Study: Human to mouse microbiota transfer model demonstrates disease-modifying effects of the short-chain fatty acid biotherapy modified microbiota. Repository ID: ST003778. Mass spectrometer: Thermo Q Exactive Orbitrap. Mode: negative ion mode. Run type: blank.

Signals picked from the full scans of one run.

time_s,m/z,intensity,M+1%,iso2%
706,345.3785,4.4e4,-,-
706,110.0245,3.5e4,-,-
706,171.0663,3.3e4,-,-
707,704.7588,7.1e4,-,-
707,719.2612,6.3e4,-,-
707,772.7404,5.0e4,-,-
707,927.6794,4.7e4,-,-
708,531.2541,5.4e4,-,-
708,655.7827,4.4e4,-,-
708,294.9205,4.3e4,-,-
708,141.0192,4.0e4,-,-
708,143.0711,4.0e4,-,-
708,112.0401,3.8e4,-,-
709,980.6582,5.4e4,-,-
709,166.9833,4.7e4,-,-
709,365.3743,4.6e4,-,-
709,398.8677,4.5e4,-,-
709,569.3153,4.3e4,-,-
709,864.7239,6.4e4,-,-
709,752.7427,5.9e4,-,-
709,128.0715,4.3e4,-,-
709,792.2410,3.8e4,-,-
709,147.0296,3.6e4,-,-
710,769.7574,5.2e4,-,-
710,540.8118,3.7e4,-,-
711,758.7598,7.2e4,-,-
711,797.7550,5.2e4,-,-
711,765.4078,4.8e4,-,-
711,154.0872,4.5e4,-,-
711,279.2169,4.0e4,-,-
711,91.6383,3.8e4,-,-
711,313.9178,3.7e4,-,-
712,821.7154,1.2e5,-,-
712,496.3355,6.8e4,98,-
712,325.9037,5.9e4,-,-
712,251.9194,3.8e4,-,-
713,711.4278,6.1e4,-,-
713,439.8474,6.0e4,-,-
713,506.7928,4.0e4,-,-
713,199.1337,3.9e4,-,-
713,675.2797,3.7e4,-,-
713,163.0612,3.4e4,-,-
713,467.8291,3.4e4,-,-
714,727.7613,8.5e4,-,-
714,599.8307,7.1e4,-,-
714,463.8477,4.4e4,-,-
714,154.9473,4.2e4,-,-
715,357.8840,7.6e4,-,-
715,560.3147,7.0e4,-,-
715,747.7854,5.7e4,-,-
715,666.2780,4.8e4,-,-
715,760.0809,4.7e4,-,-
715,206.9356,4.0e4,-,-
715,269.2482,3.5e4,-,-
716,947.6756,6.6e4,-,-
716,106.0409,3.8e4,-,-
716,114.9015,3.5e4,-,-
717,390.8702,7.6e4,-,-
717,641.8220,5.1e4,-,-
717,304.9021,5.0e4,-,-
717,655.2845,4.9e4,-,-
717,95.9853,4.1e4,-,-
717,221.8001,4.1e4,-,-
717,253.1193,3.6e4,-,-
718,390.3719,9.1e4,-,-
718,936.6866,6.2e4,-,-
718,939.6891,6.1e4,-,-
718,190.0508,5.4e4,-,-
718,972.6721,5.3e4,-,-
718,144.9870,5.3e4,-,-
718,818.7063,4.4e4,-,-
718,125.0353,4.1e4,-,-
718,878.7046,4.0e4,-,-
718,681.4309,3.9e4,-,-
718,300.8939,3.7e4,-,-
718,294.8891,3.5e4,-,-
718,314.9169,3.1e4,-,-
719,789.4025,7.0e4,-,-
719,1116.6372,5.3e4,-,-
719,122.9516,4.8e4,-,-
720,420.8672,6.2e4,-,-
720,279.2169,4.4e4,-,-
720,676.1071,3.9e4,-,-
721,184.9610,8.8e4,-,-
721,410.3671,7.3e4,-,-
721,206.9402,5.3e4,-,-
721,451.8770,4.3e4,-,-
721,235.1700,4.2e4,-,-
721,91.6382,4.0e4,-,-
721,414.8458,3.3e4,-,-
721,110.0244,3.3e4,-,-
721,330.9119,3.0e4,-,-
722,927.6772,6.9e4,-,-
722,777.7399,6.7e4,-,-
722,524.8662,4.3e4,-,-
722,683.8155,4.1e4,-,-
722,750.7471,3.9e4,-,-
722,257.2388,3.4e4,-,-
722,225.7958,3.3e4,-,-
723,652.7812,1.1e5,-,-
723,719.7623,6.5e4,-,-
723,224.9479,5.2e4,-,-
723,251.9194,4.5e4,-,-
723,221.0818,4.4e4,-,-
723,135.0450,4.4e4,-,-
723,248.8947,3.7e4,-,-
724,674.7810,8.9e4,-,-
724,534.8231,8.7e4,-,-
724,711.4281,7.2e4,-,-
724,992.6730,6.9e4,-,-
724,159.0660,5.5e4,-,-
724,772.7399,5.0e4,-,-
724,714.4718,4.3e4,-,-
724,87.0449,3.5e4,-,-
725,810.7218,9.3e4,-,-
725,958.6716,6.0e4,-,-
725,732.4243,4.2e4,-,-
725,96.9599,3.1e4,-,-
726,100.9728,1.2e5,-,-
726,799.7281,7.0e4,-,-
726,730.0847,4.8e4,-,-
727,144.9870,7.3e4,-,-
727,744.7435,7.1e4,-,-
727,752.0738,6.7e4,-,-
727,655.2844,5.9e4,-,-
727,107.9339,4.0e4,-,-
727,250.1443,3.8e4,-,-
728,614.7992,6.6e4,-,-
728,140.0715,5.9e4,-,-
728,972.6726,5.9e4,-,-
728,127.0398,4.5e4,-,-
729,886.7130,1.0e5,-,-
729,758.7587,9.5e4,-,-
729,757.7379,7.9e4,-,-
729,855.7178,7.7e4,-,-
729,694.8059,6.9e4,-,-
729,898.2026,4.8e4,-,-
729,120.9487,4.6e4,-,-
729,112.0401,4.1e4,-,-
729,147.0297,4.0e4,-,-
729,116.0351,3.3e4,-,-
730,178.8150,4.3e4,-,-
730,119.0499,4.2e4,-,-
731,652.7889,8.2e4,-,-
731,719.2611,7.1e4,-,-
731,767.7394,6.1e4,-,-
731,739.2588,5.8e4,-,-
731,428.8587,3.9e4,-,-
732,368.8849,7.6e4,-,-
732,473.3102,6.4e4,-,-
732,91.6381,4.5e4,-,-
733,463.3494,6.9e4,-,-
733,443.3532,6.9e4,-,-
733,842.7126,6.8e4,-,-
733,730.0839,6.5e4,-,-
733,779.7250,4.3e4,-,-
734,905.6932,7.4e4,-,-
734,702.7876,6.6e4,-,-
734,373.8838,6.3e4,-,-
734,347.9074,5.1e4,-,-
734,928.7004,4.5e4,-,-
734,238.1084,4.4e4,-,-
735,1003.6634,9.4e4,-,-
735,439.8466,5.3e4,-,-
735,386.8656,5.0e4,-,-
735,880.6962,4.5e4,-,-
735,143.0711,4.3e4,-,-
735,810.0648,4.3e4,-,-
735,154.9475,4.0e4,-,-
736,693.7628,1.0e5,-,-
736,686.2769,7.3e4,-,-
736,782.0679,7.1e4,-,-
736,863.7041,5.2e4,-,-
736,873.3704,4.2e4,-,-
736,155.1075,3.8e4,-,-
736,187.0609,3.1e4,-,-
737,1098.6448,1.1e5,-,-
737,852.7106,9.4e4,-,-
737,931.6898,9.1e4,-,-
737,772.7397,5.9e4,-,-
737,197.0451,4.3e4,-,-
738,768.7326,1.1e5,-,-
738,939.6897,8.0e4,-,-
738,641.8223,7.2e4,-,-
738,392.8542,5.6e4,-,-
738,947.6727,6.3e4,-,-
738,304.9024,5.4e4,-,-
738,235.1699,5.0e4,-,-
738,91.6378,4.8e4,-,-
738,197.9381,4.0e4,-,-
739,629.7857,1.1e5,-,-
739,864.7177,7.3e4,-,-
739,708.2654,4.1e4,-,-
739,936.6795,4.0e4,-,-
740,295.4050,7.7e4,-,-
740,557.8401,7.6e4,-,-
740,122.9835,6.3e4,-,-
740,602.2999,5.5e4,-,-
740,334.9176,5.0e4,-,-
740,163.0612,4.9e4,-,-
740,390.8706,4.7e4,-,-
740,205.1595,4.3e4,-,-
740,761.4742,4.2e4,-,-
741,919.6897,1.1e5,-,-
741,676.1065,6.9e4,-,-
741,481.8411,4.8e4,-,-
742,747.7857,8.4e4,-,-
743,811.7571,8.0e4,-,-
743,188.9111,4.7e4,-,-
743,303.2327,4.7e4,-,-
743,173.0814,4.1e4,-,-
743,164.0717,3.4e4,-,-
744,643.7910,1.1e5,-,-
744,864.7327,9.0e4,-,-
744,122.9578,8.3e4,-,-
744,166.9424,6.8e4,-,-
744,752.7487,5.6e4,-,-
744,178.8149,3.3e4,-,-
745,122.9766,8.7e4,-,-
745,184.9850,7.1e4,-,-
745,817.3910,6.6e4,-,-
745,858.0379,6.3e4,-,-
745,781.2464,6.2e4,-,-
745,140.0716,5.9e4,-,-
745,113.0355,4.7e4,-,-
745,221.8003,4.5e4,-,-
745,162.9740,4.3e4,-,-
745,248.8950,4.2e4,-,-
745,151.0398,4.0e4,-,-
746,787.3959,1.0e5,-,-
746,972.6732,9.8e4,-,-
746,652.7867,9.8e4,-,-
746,251.4209,7.6e4,-,-
746,190.0509,5.6e4,-,-
746,199.1335,4.8e4,-,-
746,909.7038,4.7e4,-,-
746,135.0450,4.1e4,-,-
747,950.6851,1.1e5,-,-
747,504.8583,8.9e4,-,-
747,767.4116,8.9e4,-,-
747,739.7585,7.8e4,-,-
747,122.9516,6.2e4,-,-
747,129.0919,6.0e4,-,-
747,683.8155,5.2e4,-,-
747,602.7976,4.8e4,-,-
747,171.0663,4.7e4,-,-
748,100.9798,1.2e5,-,-
748,768.7329,1.1e5,-,-
748,813.7268,1.0e5,-,-
748,738.1074,7.4e4,-,-
748,826.7258,7.0e4,-,-
748,160.9418,4.6e4,-,-
749,833.7312,1.1e5,-,-
749,749.7568,1.0e5,-,-
749,924.6696,6.9e4,-,-
749,845.2221,6.1e4,-,-
749,228.9080,5.7e4,-,-
749,516.8296,5.4e4,-,-
749,95.9854,4.5e4,-,-
749,107.9339,4.2e4,-,-
750,410.8661,8.3e4,-,-
750,681.4310,7.1e4,-,-
750,122.9840,6.6e4,-,-
750,171.1389,5.3e4,-,-
750,686.7768,4.5e4,-,-
750,506.7930,4.2e4,-,-
751,313.9176,7.7e4,-,-
751,694.7586,7.5e4,-,-
751,655.2836,7.3e4,-,-
751,400.8951,5.9e4,-,-
751,314.9170,5.8e4,-,-
751,224.9478,5.5e4,-,-
751,200.9329,4.2e4,-,-
752,337.8878,8.5e4,-,-
752,860.0429,7.4e4,-,-
752,228.9690,4.9e4,-,-
752,347.9073,4.4e4,-,-
752,508.8353,4.3e4,-,-
752,715.7511,1.1e5,-,-
752,782.0686,8.2e4,-,-
752,676.1064,6.4e4,-,-
752,92.0657,4.3e4,-,-
753,613.2964,9.6e4,-,-
753,166.9832,6.8e4,-,-
753,91.6378,5.0e4,-,-
753,96.9848,4.6e4,-,-
753,390.8713,4.4e4,-,-
753,739.4283,4.4e4,-,-
754,144.9869,7.8e4,-,-
754,353.8761,6.0e4,-,-
754,187.0976,5.6e4,-,-
754,443.3530,4.9e4,-,-
754,560.3150,4.9e4,-,-
754,144.9570,4.7e4,-,-
754,129.0190,4.1e4,-,-
755,939.6893,8.5e4,-,-
755,711.4296,6.4e4,-,-
755,772.7399,5.7e4,-,-
755,163.9939,5.5e4,-,-
755,278.2205,4.7e4,-,-
755,135.0450,4.1e4,-,-
756,441.8627,9.3e4,-,-
756,325.9036,5.8e4,-,-
756,704.1014,5.4e4,-,-
756,121.0405,5.3e4,-,-
756,221.0819,5.0e4,-,-
756,534.8230,4.9e4,-,-
756,618.8032,4.5e4,-,-
757,182.9553,1.1e5,-,-
757,88.0401,7.3e4,-,-
757,347.8631,5.0e4,-,-
757,157.0505,4.5e4,-,-
758,188.9667,8.9e4,-,-
758,122.9514,8.1e4,-,-
758,122.9806,7.9e4,-,-
758,144.9537,7.5e4,-,-
758,135.0307,5.2e4,-,-
758,334.9178,4.7e4,-,-
759,144.9633,9.3e4,-,-
759,705.7935,8.6e4,-,-
759,641.8208,6.7e4,-,-
759,485.8510,4.4e4,-,-
759,253.1192,4.1e4,-,-
760,754.0790,9.5e4,-,-
760,128.0716,4.6e4,-,-
760,614.7991,4.5e4,-,-
761,202.9523,6.5e4,-,-
761,162.9344,5.3e4,-,-
761,496.8352,4.9e4,-,-
761,112.0401,4.4e4,-,-
761,171.0661,4.3e4,-,-
762,182.9229,1.0e5,-,-
762,838.0544,1.0e5,-,-
762,817.3917,8.7e4,-,-
762,248.8947,6.8e4,-,-
762,154.0872,5.0e4,-,-
762,188.9625,4.3e4,-,-
762,117.0555,3.7e4,-,-
763,732.0906,1.1e5,-,-
764,286.8901,1.0e5,-,-
764,158.9440,8.9e4,-,-
764,420.8750,8.8e4,-,-
764,134.9729,7.7e4,-,-
764,417.9760,4.8e4,-,-
764,107.9338,3.5e4,-,-
765,894.6953,8.7e4,-,-
765,927.6777,8.4e4,-,-
765,905.6900,7.3e4,-,-
765,251.4208,7.1e4,-,-
765,580.3133,6.5e4,-,-
765,330.9118,6.3e4,-,-
765,91.6381,5.5e4,-,-
765,774.7419,4.9e4,-,-
765,127.0396,3.7e4,-,-
765,610.8219,1.2e5,-,-
765,515.8517,8.2e4,-,-
765,119.0498,6.1e4,-,-
765,860.0410,6.0e4,-,-
765,87.0450,5.2e4,-,-
765,914.6946,5.2e4,-,-
765,114.9861,4.7e4,-,-
765,173.0816,4.3e4,-,-
765,98.0244,4.3e4,-,-
765,160.9417,3.8e4,-,-
766,747.7852,8.7e4,-,-
766,507.8345,7.9e4,-,-
766,142.9821,7.3e4,-,-
766,757.7390,6.8e4,-,-
766,126.9047,5.6e4,-,-
766,251.9196,4.9e4,-,-
767,122.9572,8.6e4,-,-
767,970.6811,8.1e4,-,-
767,800.7221,7.0e4,-,-
767,129.0189,5.0e4,-,-
767,135.0450,4.3e4,-,-
768,141.9661,1.1e5,-,-
768,188.9215,1.1e5,-,-
768,873.3757,1.0e5,-,-
768,443.3530,7.5e4,-,-
768,655.2837,7.0e4,75,-
768,334.9176,5.8e4,-,-
768,754.0747,5.4e4,-,-
768,390.8707,5.0e4,-,-
768,190.0510,4.7e4,-,-
768,880.7067,4.6e4,-,-
768,120.9486,4.2e4,-,-
768,159.0660,4.1e4,-,-
769,256.9265,8.2e4,-,-
769,496.3354,7.3e4,86,-
769,141.9814,7.0e4,-,-
769,719.2606,7.0e4,112,-
769,101.0605,6.9e4,-,-
769,235.1208,6.4e4,-,-
770,402.8717,1.1e5,-,-
770,855.7180,9.3e4,-,-
770,164.9640,8.7e4,-,-
770,683.8147,7.5e4,-,-
770,473.3096,6.7e4,-,-
770,171.1389,6.2e4,-,-
770,184.9952,5.0e4,-,-
